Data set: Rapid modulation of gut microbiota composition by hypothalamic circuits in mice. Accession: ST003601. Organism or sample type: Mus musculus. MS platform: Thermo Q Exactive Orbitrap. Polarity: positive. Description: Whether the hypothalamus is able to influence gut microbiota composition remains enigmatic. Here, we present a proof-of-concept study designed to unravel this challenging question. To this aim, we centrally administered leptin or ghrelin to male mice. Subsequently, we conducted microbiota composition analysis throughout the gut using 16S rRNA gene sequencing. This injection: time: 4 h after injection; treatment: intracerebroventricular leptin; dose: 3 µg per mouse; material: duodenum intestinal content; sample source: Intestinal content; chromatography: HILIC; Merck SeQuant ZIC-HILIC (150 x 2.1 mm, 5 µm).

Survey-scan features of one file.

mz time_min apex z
162.0940 3.12 8.6e4 -
740.5205 3.12 7.3e4 -
272.1236 3.12 4.5e4 -
84.0573 3.18 6.6e5 -
496.3090 3.18 5.8e5 1
83.0802 3.18 2.3e5 -
766.5364 3.18 1.6e5 1
288.1549 3.18 1.6e5 -
227.1024 3.18 7.2e4 -
145.1083 3.18 4.8e4 -
303.1698 3.23 1.3e6 1
375.1867 3.23 1.2e6 1
272.1600 3.23 6.7e5 -
76.0736 3.23 6.1e5 -
91.0514 3.23 6.0e5 -
134.0954 3.23 3.3e5 -
370.1352 3.23 2.5e5 -
502.2684 3.23 2.5e5 -
180.0878 3.23 2.2e5 -
206.1173 3.23 1.9e5 -
738.5048 3.23 1.5e5 -
103.0694 3.28 1.8e6 -
371.2283 3.28 1.1e6 -
240.0686 3.28 9.5e5 -
515.3143 3.28 6.3e5 1
742.5371 3.28 5.7e5 1
304.1499 3.28 5.3e5 1
276.2683 3.28 5.0e5 -
102.0626 3.28 3.3e5 -
152.0705 3.28 2.5e5 -
240.1955 3.28 1.8e5 -
330.1655 3.28 1.3e5 -
286.1395 3.28 1.3e5 -
480.2771 3.28 1.2e5 -
173.0920 3.28 8.9e4 -
76.0757 3.28 7.2e4 -
105.0739 3.28 6.1e4 -
210.1123 3.28 4.8e4 -
72.0808 3.34 7.8e5 -
714.5060 3.34 6.4e5 1
103.0632 3.34 5.3e5 -
560.3348 3.34 1.4e5 -
228.1955 3.34 1.3e5 -
464.2481 3.34 1.0e5 -
344.1809 3.34 8.3e4 -
698.3527 3.39 3.8e5 1
201.0868 3.39 2.3e5 -
700.3349 3.39 1.4e5 1
212.1391 3.39 8.2e4 -
162.0218 3.39 7.9e4 -
152.0818 3.39 7.1e4 -
267.1715 3.39 6.9e4 -
172.1330 3.39 5.1e4 -
170.1174 3.45 1.6e6 1
357.2126 3.45 1.3e6 1
320.1270 3.45 1.2e6 1
100.0756 3.45 1.2e6 -
224.0834 3.45 1.1e6 -
283.1032 3.45 8.8e5 -
486.2330 3.45 8.2e5 1
719.5409 3.45 5.1e5 1
397.2440 3.45 4.0e5 -
442.3672 3.45 3.7e5 -
716.5213 3.45 3.4e5 1
226.0804 3.45 3.3e5 -
118.0684 3.45 3.1e5 -
498.2904 3.45 2.1e5 -
401.2022 3.45 1.8e5 -
207.0568 3.45 1.4e5 -
321.1652 3.45 1.1e5 -
413.2389 3.45 1.0e5 -
361.1535 3.45 8.8e4 -
130.0611 3.45 7.0e4 -
189.1232 3.45 4.3e4 -
240.0356 3.50 1.6e6 1
220.1000 3.50 6.3e5 -
190.0709 3.50 5.8e5 -
176.0375 3.50 3.4e5 -
210.1487 3.50 2.3e5 -
134.0269 3.50 2.2e5 -
428.3517 3.50 2.0e5 -
364.1862 3.50 1.6e5 -
380.1811 3.50 1.4e5 -
431.2494 3.50 1.1e5 -
294.2058 3.50 8.6e4 -
571.3445 3.50 8.3e4 -
112.0757 3.50 4.5e4 -
160.0967 3.50 4.5e4 -
104.0528 3.56 5.0e5 -
240.1591 3.56 3.2e5 -
396.3103 3.56 2.6e5 -
148.0602 3.56 2.5e5 -
384.3104 3.56 2.0e5 -
447.2270 3.56 1.8e5 -
373.2076 3.56 1.3e5 -
345.1763 3.56 1.2e5 -
272.1237 3.56 1.1e5 -
656.3967 3.56 1.1e5 -
126.0661 3.56 1.0e5 -
403.2178 3.56 8.4e4 -
516.2483 3.56 7.7e4 -
244.1289 3.56 6.8e4 -
603.5242 3.56 5.5e4 -
242.2839 3.61 1.4e6 -
368.3519 3.61 1.2e6 1
718.5373 3.61 1.2e6 -
690.5061 3.61 1.1e6 1
370.3675 3.61 6.3e5 -
486.2919 3.61 2.6e5 -
240.1227 3.61 2.1e5 -
257.1492 3.61 2.0e5 -
305.0798 3.61 1.5e5 -
395.1668 3.61 1.1e5 -
298.1756 3.61 1.1e5 -
488.2165 3.61 1.1e5 -
232.1806 3.61 8.8e4 -
759.4335 3.61 8.3e4 -
272.1125 3.61 7.8e4 -
588.2980 3.61 6.5e4 -
114.0549 3.61 4.8e4 -
575.4952 3.61 4.4e4 -
263.1387 3.61 4.1e4 -
99.0553 3.61 3.8e4 -
366.3361 3.67 1.3e6 -
228.2683 3.67 1.1e6 1
343.1971 3.67 1.0e6 1
140.0705 3.67 7.3e5 -
454.2655 3.67 6.2e5 1
320.2943 3.67 5.9e5 -
328.2478 3.67 5.8e5 -
180.1381 3.67 5.2e5 -
340.3206 3.67 4.9e5 -
148.0378 3.67 4.7e5 -
331.1607 3.67 4.6e5 -
148.0484 3.67 3.3e5 -
358.3311 3.67 2.8e5 -
302.1706 3.67 2.4e5 -
393.1512 3.67 2.3e5 -
372.2319 3.67 2.1e5 -
367.2374 3.67 2.0e5 -
348.1872 3.67 1.2e5 -
189.0691 3.67 1.2e5 -
848.5456 3.67 9.1e4 -
329.1814 3.67 8.7e4 -
350.1375 3.67 8.2e4 -
475.2392 3.67 7.0e4 -
399.2234 3.67 6.2e4 -
673.4789 3.67 6.1e4 -
256.2632 3.67 4.7e4 -
181.0719 3.67 4.5e4 -
110.0545 3.67 4.4e4 -
71.0604 3.67 4.4e4 -
142.0862 3.67 4.4e4 -
541.3335 3.67 4.0e4 -
161.0919 3.67 3.8e4 -
534.3278 3.67 3.7e4 -
105.0699 3.67 3.2e4 -
130.0862 3.72 1.8e6 -
74.0964 3.72 1.0e6 -
647.3387 3.72 8.0e5 1
131.0161 3.72 6.6e5 -
115.0502 3.72 5.4e5 -
257.1128 3.72 4.8e5 -
387.2232 3.72 4.4e5 1
144.0655 3.72 4.1e5 -
234.0792 3.72 3.8e5 -
444.3834 3.72 2.1e5 -
102.0371 3.72 1.7e5 -
415.2545 3.72 1.2e5 -
154.0609 3.72 1.1e5 -
514.3223 3.72 1.1e5 -
110.0600 3.72 8.4e4 -
441.2676 3.72 7.5e4 -
548.3253 3.72 7.2e4 -
294.2271 3.72 6.8e4 -
151.0964 3.72 5.3e4 -
222.1487 3.72 4.3e4 -
661.3536 3.72 3.8e4 -
446.2240 3.78 7.1e5 -
306.1113 3.78 5.8e5 1
194.1174 3.78 2.4e5 -
498.3244 3.78 2.0e5 1
152.1069 3.78 1.9e5 -
154.1225 3.78 1.7e5 -
103.9551 3.78 1.1e5 -
144.9796 3.78 4.4e4 -
114.1277 3.78 3.4e4 -
68.0496 3.78 3.2e4 -
414.3725 3.83 1.5e6 1
426.3725 3.83 5.5e5 1
316.1862 3.83 2.1e5 -
442.3674 3.83 1.9e5 -
144.1746 3.83 1.1e5 -
369.2137 3.83 8.6e4 -
212.1279 3.83 7.0e4 -
784.3529 3.83 5.0e4 -
464.2820 3.89 5.6e5 1
286.1757 3.89 4.9e5 1
402.1979 3.89 2.6e5 -
412.3568 3.89 2.0e5 -
